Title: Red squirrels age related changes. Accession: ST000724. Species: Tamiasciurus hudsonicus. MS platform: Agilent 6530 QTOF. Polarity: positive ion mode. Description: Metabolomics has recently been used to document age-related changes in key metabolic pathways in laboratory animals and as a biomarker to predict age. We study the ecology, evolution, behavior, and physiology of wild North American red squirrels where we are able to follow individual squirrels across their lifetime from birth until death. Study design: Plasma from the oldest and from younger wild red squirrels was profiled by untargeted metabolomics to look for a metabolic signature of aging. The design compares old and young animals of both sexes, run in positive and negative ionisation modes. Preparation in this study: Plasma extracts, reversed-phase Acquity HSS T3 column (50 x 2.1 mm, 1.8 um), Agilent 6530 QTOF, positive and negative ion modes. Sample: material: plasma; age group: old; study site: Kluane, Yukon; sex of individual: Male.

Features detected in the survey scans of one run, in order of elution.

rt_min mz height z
24.37 815.044 4.8e3 2
24.37 824.032 3.9e3 2
24.38 801.541 1.0e4 2
24.38 361.167 4.3e3 1
24.39 811.023 5.0e3 1
24.41 790.565 3.5e3 1
24.42 740.530 2.9e3 -
24.49 716.523 5.9e3 1
24.50 777.541 1.1e4 2
24.50 478.330 9.1e3 1
24.50 790.544 7.3e3 1
24.50 786.532 6.6e3 2
24.50 407.749 4.2e3 2
24.50 381.353 3.1e3 1
24.51 804.552 1.7e4 1
24.51 854.567 6.9e3 1
24.51 789.538 3.2e3 2
24.52 754.574 6.2e3 1
24.52 814.567 6.0e3 -
24.52 812.034 4.9e3 -
24.52 756.561 3.8e3 1
24.52 410.761 3.5e3 2
24.52 802.549 9.3e3 2
24.52 743.601 3.7e3 1
24.52 806.054 3.5e3 -
24.52 432.757 3.5e3 2
24.52 811.027 3.3e3 -
24.53 820.584 1.1e4 1
24.53 836.547 5.0e3 2
24.53 361.168 4.7e3 -
24.54 827.556 9.8e3 2
24.54 772.583 8.4e3 1
24.56 746.570 2.0e4 1
24.56 766.542 1.8e4 1
24.56 768.579 9.9e3 1
24.56 815.558 6.4e3 2
24.56 824.547 3.7e3 2
24.56 730.575 3.3e3 1
24.61 803.556 1.4e4 2
24.62 790.572 9.9e3 1
24.62 812.549 7.8e3 2
24.62 504.346 9.4e3 1
24.62 337.168 5.4e3 1
24.62 764.529 4.7e3 1
24.62 420.757 4.2e3 2
24.62 805.063 3.4e3 -
24.63 858.601 2.0e4 1
24.63 431.389 1.9e4 1
24.63 430.380 9.1e3 -
24.63 617.278 4.7e3 1
24.63 880.583 3.9e3 1
24.63 419.755 3.3e3 2
24.64 184.985 1.4e4 -
24.64 168.982 1.1e4 1
24.64 842.569 8.0e3 1
24.64 748.530 7.3e3 1
24.64 385.281 6.9e3 2
24.64 99.969 5.5e3 -
24.64 141.960 5.3e3 -
24.64 186.981 5.3e3 -
24.64 777.067 5.1e3 2
24.64 140.995 5.0e3 -
24.64 429.371 3.0e3 -
24.64 778.559 3.0e3 -
24.65 143.959 1.6e4 -
24.65 84.960 1.2e4 -
24.65 145.954 6.1e3 -
24.65 478.327 3.8e3 1
24.65 381.352 3.4e3 -
24.66 478.332 4.4e3 1
24.67 718.575 3.4e3 1
24.68 774.593 1.6e4 -
24.68 794.567 1.2e4 1
24.69 788.570 1.3e4 -
24.69 789.563 6.5e3 -
24.69 591.262 5.1e3 1
24.72 856.583 2.0e4 -
24.72 819.056 3.0e3 -
24.73 724.529 1.7e4 1
24.74 857.587 1.1e4 -
24.74 816.583 8.2e3 1
24.74 436.777 4.1e3 2
24.75 756.557 1.8e4 1
24.75 742.572 1.7e4 1
24.75 417.770 5.8e3 2
24.75 814.580 4.9e3 1
24.75 823.593 4.9e3 -
24.76 141.960 4.6e3 -
24.76 530.361 3.0e3 1
24.77 424.777 1.2e4 2
24.77 750.545 5.7e3 1
24.77 492.346 4.0e3 1
24.77 820.059 3.3e3 1
24.77 829.578 3.2e3 2
24.77 405.770 1.2e4 2
24.77 337.168 4.0e3 1
24.77 884.615 3.0e3 1
24.78 817.064 4.0e3 -
24.78 433.766 3.0e3 2
24.79 798.052 5.0e3 1
